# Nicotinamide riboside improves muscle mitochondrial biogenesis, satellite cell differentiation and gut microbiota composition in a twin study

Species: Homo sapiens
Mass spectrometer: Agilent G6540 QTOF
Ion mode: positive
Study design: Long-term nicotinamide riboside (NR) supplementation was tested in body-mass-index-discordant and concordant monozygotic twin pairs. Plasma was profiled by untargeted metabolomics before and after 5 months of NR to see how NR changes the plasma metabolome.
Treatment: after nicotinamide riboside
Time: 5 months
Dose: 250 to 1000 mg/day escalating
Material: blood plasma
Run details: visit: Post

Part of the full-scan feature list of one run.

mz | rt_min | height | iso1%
621.273 | 1.24 | 8.9e2 | -
721.586 | 1.24 | 5.7e2 | -
593.333 | 1.25 | 1.8e3 | -
156.114 | 1.25 | 6.3e2 | -
90.935 | 1.25 | 6.2e2 | -
585.373 | 1.25 | 5.7e2 | -
195.149 | 1.25 | 5.6e2 | -
290.284 | 1.25 | 4.7e2 | -
576.401 | 1.25 | 4.1e2 | -
157.170 | 1.25 | 3.9e2 | -
578.417 | 1.26 | 1.5e3 | 41
591.319 | 1.26 | 1.0e3 | -
717.555 | 1.26 | 9.3e2 | 62
609.229 | 1.26 | 6.3e2 | -
243.207 | 1.26 | 4.4e2 | -
422.346 | 1.26 | 4.3e2 | -
558.295 | 1.27 | 2.3e3 | 31
598.387 | 1.27 | 2.1e3 | 27
502.328 | 1.27 | 1.7e3 | 29
105.954 | 1.27 | 1.5e3 | -
596.368 | 1.27 | 1.4e3 | 44
143.117 | 1.27 | 9.8e2 | -
309.299 | 1.27 | 7.8e2 | -
720.570 | 1.27 | 7.1e2 | -
109.076 | 1.27 | 6.4e2 | -
619.256 | 1.27 | 6.2e2 | -
288.290 | 1.28 | 2.0e3 | -
226.159 | 1.28 | 1.7e3 | -
466.323 | 1.28 | 1.0e3 | -
557.444 | 1.28 | 6.5e2 | -
1277.900 | 1.28 | 6.1e2 | 68
199.083 | 1.28 | 3.9e2 | -
566.454 | 1.29 | 2.0e3 | 36
1037.655 | 1.29 | 1.5e3 | 64
975.676 | 1.29 | 1.3e3 | 66
590.454 | 1.29 | 1.3e3 | 54
227.172 | 1.29 | 1.1e3 | -
333.297 | 1.29 | 9.3e2 | -
595.258 | 1.29 | 9.1e2 | -
1006.690 | 1.29 | 8.5e2 | -
1279.916 | 1.29 | 6.6e2 | 48
596.262 | 1.29 | 5.8e2 | -
115.086 | 1.29 | 4.9e2 | -
170.129 | 1.29 | 4.1e2 | -
1253.907 | 1.30 | 1.0e3 | 65
128.081 | 1.30 | 9.1e2 | -
574.317 | 1.30 | 8.3e2 | -
152.070 | 1.30 | 7.1e2 | -
145.985 | 1.30 | 6.7e2 | -
325.201 | 1.30 | 4.4e2 | -
185.077 | 1.31 | 1.6e3 | -
590.321 | 1.31 | 1.6e3 | -
719.568 | 1.31 | 1.0e3 | -
195.185 | 1.31 | 5.7e2 | -
353.281 | 1.31 | 5.7e2 | -
162.127 | 1.31 | 4.8e2 | -
193.142 | 1.31 | 4.7e2 | -
1135.672 | 1.32 | 1.5e3 | 53
1061.656 | 1.32 | 1.3e3 | -
582.298 | 1.32 | 1.0e3 | -
1137.685 | 1.32 | 9.9e2 | -
1085.658 | 1.32 | 7.4e2 | -
590.380 | 1.32 | 6.2e2 | -
601.266 | 1.32 | 3.9e2 | -
272.187 | 1.33 | 2.3e3 | -
566.323 | 1.33 | 1.9e3 | -
167.094 | 1.33 | 1.1e3 | -
1117.711 | 1.33 | 6.0e2 | -
290.050 | 1.34 | 1.6e3 | -
562.423 | 1.34 | 7.4e2 | -
292.158 | 1.34 | 6.1e2 | -
454.376 | 1.34 | 5.4e2 | -
562.329 | 1.35 | 1.9e3 | -
136.048 | 1.35 | 1.3e3 | -
623.286 | 1.35 | 5.7e2 | -
341.304 | 1.35 | 5.2e2 | -
1543.066 | 1.35 | 5.1e2 | -
526.151 | 1.35 | 4.5e2 | -
172.120 | 1.36 | 1.9e3 | -
1591.068 | 1.36 | 1.8e3 | 72
562.325 | 1.36 | 1.7e3 | -
1589.045 | 1.36 | 1.2e3 | 92
148.112 | 1.36 | 4.0e2 | -
506.360 | 1.37 | 2.2e3 | 30
536.401 | 1.37 | 1.8e3 | -
302.197 | 1.37 | 9.1e2 | -
152.022 | 1.37 | 6.3e2 | -
1085.671 | 1.37 | 6.0e2 | -
72.044 | 1.37 | 5.5e2 | -
672.289 | 1.38 | 1.9e3 | -
534.355 | 1.38 | 1.0e3 | -
1587.035 | 1.38 | 8.7e2 | 93
175.989 | 1.38 | 7.9e2 | -
1083.670 | 1.38 | 6.3e2 | -
1096.615 | 1.38 | 6.2e2 | -
1071.166 | 1.38 | 5.8e2 | -
580.408 | 1.38 | 5.0e2 | -
243.217 | 1.38 | 3.8e2 | -
560.310 | 1.39 | 2.3e3 | 38
396.163 | 1.39 | 1.7e3 | -
339.283 | 1.39 | 8.3e2 | -
621.273 | 1.39 | 6.3e2 | -
440.381 | 1.39 | 5.1e2 | -
1056.703 | 1.39 | 4.3e2 | -
330.229 | 1.41 | 2.4e3 | -
1585.019 | 1.41 | 8.1e2 | -
583.257 | 1.41 | 6.5e2 | -
534.392 | 1.41 | 6.4e2 | -
271.164 | 1.41 | 6.3e2 | -
619.258 | 1.42 | 6.6e2 | -
336.310 | 1.42 | 5.2e2 | -
532.339 | 1.42 | 4.8e2 | -
582.261 | 1.42 | 4.4e2 | -
546.796 | 1.42 | 4.1e2 | -
578.392 | 1.43 | 1.0e3 | -
1055.641 | 1.43 | 8.8e2 | -
1068.582 | 1.43 | 4.9e2 | -
1056.140 | 1.43 | 4.5e2 | -
1081.605 | 1.44 | 1.5e3 | 41
963.642 | 1.44 | 1.4e3 | 54
337.275 | 1.44 | 1.1e3 | -
1053.624 | 1.44 | 7.8e2 | -
1556.990 | 1.44 | 5.3e2 | 89
1255.913 | 1.44 | 4.8e2 | -
1277.908 | 1.44 | 4.8e2 | 88
1532.984 | 1.45 | 1.0e3 | 87
1043.134 | 1.45 | 9.8e2 | -
1280.922 | 1.45 | 3.9e2 | -
339.265 | 1.46 | 1.3e3 | -
498.259 | 1.46 | 7.4e2 | -
782.959 | 1.46 | 6.3e2 | 75
1278.296 | 1.46 | 4.5e2 | -
1508.986 | 1.47 | 1.7e3 | 86
104.107 | 1.47 | 1.5e3 | -
1029.629 | 1.47 | 1.3e3 | 89
497.276 | 1.47 | 1.2e3 | -
1044.581 | 1.47 | 1.1e3 | 58
1525.959 | 1.47 | 5.9e2 | -
672.524 | 1.47 | 4.7e2 | -
671.324 | 1.47 | 4.6e2 | -
599.439 | 1.47 | 4.3e2 | -
554.392 | 1.48 | 2.0e3 | 29
1019.131 | 1.48 | 1.2e3 | -
1484.988 | 1.48 | 1.2e3 | 89
1035.638 | 1.48 | 6.4e2 | -
1281.931 | 1.48 | 4.0e2 | -
255.146 | 1.49 | 1.6e3 | -
595.255 | 1.49 | 1.5e3 | 34
208.134 | 1.49 | 1.5e3 | -
506.325 | 1.49 | 1.1e3 | -
527.434 | 1.49 | 1.1e3 | -
318.228 | 1.49 | 1.0e3 | -
770.963 | 1.49 | 1.0e3 | 50
1253.901 | 1.49 | 6.3e2 | 65
540.305 | 1.49 | 6.2e2 | -
385.274 | 1.49 | 6.1e2 | -
256.175 | 1.49 | 4.3e2 | -
1011.639 | 1.50 | 1.9e3 | 66
379.193 | 1.50 | 1.6e3 | -
532.283 | 1.50 | 1.1e3 | -
476.312 | 1.50 | 9.0e2 | 35
186.123 | 1.50 | 8.8e2 | -
282.281 | 1.50 | 7.6e2 | -
384.773 | 1.50 | 7.6e2 | -
59.060 | 1.50 | 6.8e2 | -
300.204 | 1.50 | 5.3e2 | -
979.670 | 1.51 | 2.0e3 | -
1001.668 | 1.51 | 1.9e3 | -
976.651 | 1.51 | 8.4e2 | -
158.104 | 1.51 | 7.9e2 | -
999.646 | 1.51 | 6.6e2 | -
834.600 | 1.51 | 5.8e2 | 82
507.358 | 1.51 | 4.8e2 | -
217.015 | 1.51 | 4.1e2 | -
640.317 | 1.52 | 1.5e3 | 35
311.316 | 1.52 | 8.2e2 | -
391.342 | 1.52 | 6.8e2 | -
702.539 | 1.52 | 6.7e2 | -
203.065 | 1.52 | 6.2e2 | -
223.217 | 1.52 | 4.1e2 | -
584.260 | 1.52 | 4.0e2 | -
132.102 | 1.53 | 2.4e3 | -
480.310 | 1.53 | 1.9e3 | 30
212.144 | 1.53 | 1.3e3 | -
239.148 | 1.53 | 7.6e2 | -
210.160 | 1.53 | 5.9e2 | -
629.174 | 1.53 | 5.8e2 | -
150.127 | 1.53 | 5.5e2 | -
1124.505 | 1.53 | 5.2e2 | -
111.092 | 1.53 | 5.2e2 | -
200.140 | 1.53 | 5.0e2 | -
505.341 | 1.53 | 4.7e2 | -
713.099 | 1.53 | 3.8e2 | -
181.084 | 1.54 | 1.5e3 | -
154.061 | 1.54 | 1.4e3 | -
333.301 | 1.54 | 9.0e2 | -
336.315 | 1.54 | 8.3e2 | -
365.347 | 1.54 | 4.4e2 | -
188.130 | 1.54 | 4.2e2 | -
631.178 | 1.54 | 3.8e2 | -
72.081 | 1.55 | 6.4e2 | -
711.104 | 1.55 | 5.5e2 | -
325.249 | 1.55 | 5.2e2 | -
170.092 | 1.55 | 4.5e2 | -
709.099 | 1.55 | 4.3e2 | -
480.342 | 1.56 | 1.6e3 | -
428.338 | 1.56 | 1.4e3 | -
537.535 | 1.56 | 1.1e3 | -
159.028 | 1.56 | 8.9e2 | -
574.318 | 1.56 | 8.5e2 | -
242.222 | 1.56 | 7.8e2 | -
312.327 | 1.56 | 7.6e2 | -
565.567 | 1.56 | 6.6e2 | -
391.283 | 1.56 | 6.6e2 | -
961.621 | 1.56 | 5.5e2 | -
111.055 | 1.56 | 4.3e2 | -
146.026 | 1.56 | 4.2e2 | -
1206.429 | 1.56 | 3.8e2 | -
935.609 | 1.57 | 2.2e3 | 45
434.202 | 1.57 | 5.9e2 | -
136.050 | 1.57 | 5.8e2 | -
475.283 | 1.57 | 5.4e2 | -
985.625 | 1.57 | 5.4e2 | -
547.396 | 1.57 | 4.8e2 | -
585.478 | 1.57 | 4.4e2 | -
156.114 | 1.57 | 4.1e2 | -
506.264 | 1.58 | 1.5e3 | -
378.325 | 1.58 | 6.7e2 | -
381.341 | 1.58 | 5.5e2 | -
450.300 | 1.58 | 5.2e2 | -
188.071 | 1.58 | 5.0e2 | -
391.288 | 1.58 | 4.6e2 | -
283.131 | 1.58 | 4.4e2 | -
155.118 | 1.58 | 4.2e2 | -
515.413 | 1.58 | 4.2e2 | -
266.109 | 1.58 | 4.0e2 | -
131.163 | 1.58 | 4.0e2 | -
364.341 | 1.59 | 1.9e3 | -
464.284 | 1.59 | 9.9e2 | -
363.311 | 1.59 | 7.1e2 | -
382.380 | 1.59 | 4.1e2 | -
205.064 | 1.59 | 3.9e2 | -
337.143 | 1.60 | 8.1e2 | -
195.186 | 1.60 | 5.8e2 | -
162.128 | 1.60 | 4.3e2 | -
422.344 | 1.60 | 4.3e2 | -
230.982 | 1.60 | 3.9e2 | -
244.193 | 1.61 | 1.0e3 | -
226.182 | 1.61 | 7.5e2 | -
364.143 | 1.61 | 5.4e2 | -
535.303 | 1.61 | 4.9e2 | -
587.225 | 1.61 | 4.2e2 | -
346.133 | 1.61 | 4.1e2 | -
568.295 | 1.61 | 3.8e2 | -
156.112 | 1.62 | 7.0e2 | -
283.176 | 1.62 | 4.8e2 | -
257.149 | 1.63 | 1.8e3 | -
466.294 | 1.63 | 1.6e3 | -
540.366 | 1.63 | 7.1e2 | -
585.227 | 1.63 | 5.9e2 | -
300.198 | 1.63 | 4.6e2 | -
710.205 | 1.63 | 3.8e2 | -
454.329 | 1.64 | 8.6e2 | -
279.132 | 1.64 | 8.3e2 | -
119.089 | 1.64 | 5.9e2 | -
181.134 | 1.64 | 5.8e2 | -
239.082 | 1.64 | 4.3e2 | -
110.060 | 1.65 | 2.4e3 | -
371.168 | 1.65 | 9.7e2 | -
780.555 | 1.65 | 5.4e2 | -
244.153 | 1.65 | 5.0e2 | -
378.322 | 1.65 | 4.6e2 | -
111.064 | 1.65 | 4.4e2 | -
58.064 | 1.65 | 4.2e2 | -
171.150 | 1.65 | 4.1e2 | -
332.241 | 1.65 | 3.8e2 | -
467.288 | 1.65 | 3.8e2 | -
364.306 | 1.65 | 3.8e2 | -
289.292 | 1.66 | 5.7e2 | -
325.200 | 1.66 | 5.6e2 | -
182.986 | 1.66 | 4.8e2 | -
151.096 | 1.67 | 2.2e3 | -
532.438 | 1.67 | 4.7e2 | -
237.232 | 1.68 | 5.3e2 | -
777.695 | 1.70 | 8.6e2 | -
227.210 | 1.70 | 4.8e2 | -
280.240 | 1.70 | 4.6e2 | -
488.313 | 1.70 | 4.2e2 | -
143.118 | 1.71 | 2.0e3 | -
302.197 | 1.71 | 1.4e3 | -
226.178 | 1.71 | 6.8e2 | -
234.099 | 1.71 | 3.9e2 | -
464.315 | 1.72 | 1.1e3 | 36
154.072 | 1.72 | 9.1e2 | -
199.129 | 1.72 | 7.0e2 | -
173.081 | 1.72 | 6.7e2 | -
163.043 | 1.72 | 5.5e2 | -
246.166 | 1.72 | 4.3e2 | -
382.380 | 1.72 | 4.1e2 | -
440.278 | 1.73 | 1.6e3 | -
245.150 | 1.73 | 1.2e3 | -
548.274 | 1.73 | 1.1e3 | -
267.130 | 1.73 | 5.3e2 | -
344.227 | 1.73 | 5.0e2 | -
486.294 | 1.73 | 3.9e2 | -
243.185 | 1.74 | 1.5e3 | -
132.066 | 1.74 | 1.1e3 | -
485.357 | 1.74 | 7.2e2 | -
148.112 | 1.74 | 6.8e2 | -
452.316 | 1.74 | 5.3e2 | -
585.480 | 1.74 | 4.0e2 | -
524.273 | 1.75 | 8.0e2 | -
528.308 | 1.75 | 7.1e2 | -
428.385 | 1.75 | 5.7e2 | -
285.296 | 1.75 | 5.1e2 | -
408.180 | 1.75 | 4.6e2 | -
629.500 | 1.75 | 3.9e2 | -
359.124 | 1.76 | 7.9e2 | -
257.222 | 1.76 | 6.4e2 | -
365.346 | 1.76 | 5.6e2 | -
319.284 | 1.76 | 5.5e2 | -
363.314 | 1.76 | 5.1e2 | -
213.196 | 1.76 | 4.4e2 | -
177.102 | 1.77 | 1.6e3 | -
513.337 | 1.77 | 9.7e2 | -
119.088 | 1.77 | 5.1e2 | -
312.155 | 1.77 | 5.1e2 | -
382.374 | 1.77 | 3.9e2 | -
166.073 | 1.78 | 2.2e3 | -
336.313 | 1.78 | 1.1e3 | 35
541.371 | 1.78 | 8.2e2 | -
283.175 | 1.78 | 4.8e2 | -
787.596 | 1.78 | 4.3e2 | -
243.206 | 1.78 | 4.2e2 | -
131.163 | 1.78 | 4.1e2 | -
323.284 | 1.78 | 4.0e2 | -
251.184 | 1.78 | 3.8e2 | -
482.324 | 1.79 | 1.8e3 | 44
339.345 | 1.79 | 1.6e3 | -
160.076 | 1.79 | 1.4e3 | -
504.306 | 1.79 | 1.1e3 | 34
409.371 | 1.79 | 7.7e2 | -
114.090 | 1.79 | 7.2e2 | -
222.112 | 1.79 | 6.6e2 | -
386.124 | 1.79 | 5.1e2 | -
688.520 | 1.79 | 4.9e2 | -
133.076 | 1.79 | 3.9e2 | -
512.334 | 1.80 | 2.3e3 | -
702.535 | 1.80 | 5.9e2 | -
309.297 | 1.80 | 5.0e2 | -
585.229 | 1.80 | 4.9e2 | -
601.476 | 1.80 | 4.9e2 | -
155.117 | 1.80 | 4.3e2 | -
107.069 | 1.80 | 4.1e2 | -
510.353 | 1.80 | 4.1e2 | -
181.170 | 1.80 | 4.0e2 | -
302.196 | 1.81 | 1.6e3 | -
391.342 | 1.81 | 7.4e2 | -
109.075 | 1.81 | 6.3e2 | -
199.133 | 1.81 | 5.9e2 | -
171.149 | 1.81 | 5.2e2 | -
220.120 | 1.82 | 1.9e3 | -
116.107 | 1.82 | 9.4e2 | -
385.350 | 1.82 | 7.0e2 | -
534.307 | 1.82 | 4.8e2 | -
208.171 | 1.82 | 4.1e2 | -
365.341 | 1.82 | 3.8e2 | -
279.170 | 1.83 | 1.1e3 | -
503.294 | 1.83 | 5.9e2 | -
203.064 | 1.83 | 5.7e2 | -
199.126 | 1.83 | 5.2e2 | -
645.496 | 1.83 | 4.2e2 | -
226.082 | 1.84 | 1.9e3 | -
359.127 | 1.84 | 7.7e2 | -
157.133 | 1.84 | 7.1e2 | -
300.202 | 1.84 | 4.6e2 | -
392.287 | 1.84 | 4.3e2 | -
346.131 | 1.84 | 3.9e2 | -
186.076 | 1.85 | 7.8e2 | -
316.321 | 1.85 | 6.1e2 | -
162.128 | 1.85 | 5.4e2 | -
499.342 | 1.85 | 3.9e2 | -
312.326 | 1.86 | 1.2e3 | -
145.133 | 1.86 | 8.8e2 | -
365.346 | 1.86 | 5.0e2 | -
112.050 | 1.86 | 4.3e2 | -
282.279 | 1.87 | 9.9e2 | -
333.301 | 1.87 | 7.5e2 | -
672.525 | 1.87 | 5.2e2 | -
256.265 | 1.87 | 4.8e2 | -
538.539 | 1.87 | 4.3e2 | -
500.275 | 1.88 | 2.0e3 | 44
260.070 | 1.88 | 1.0e3 | -
538.349 | 1.88 | 8.7e2 | 51
133.061 | 1.88 | 7.3e2 | -
287.169 | 1.88 | 5.6e2 | -
243.134 | 1.89 | 2.2e3 | 18
288.290 | 1.89 | 1.7e3 | -
181.072 | 1.89 | 1.1e3 | -
139.050 | 1.89 | 8.9e2 | -
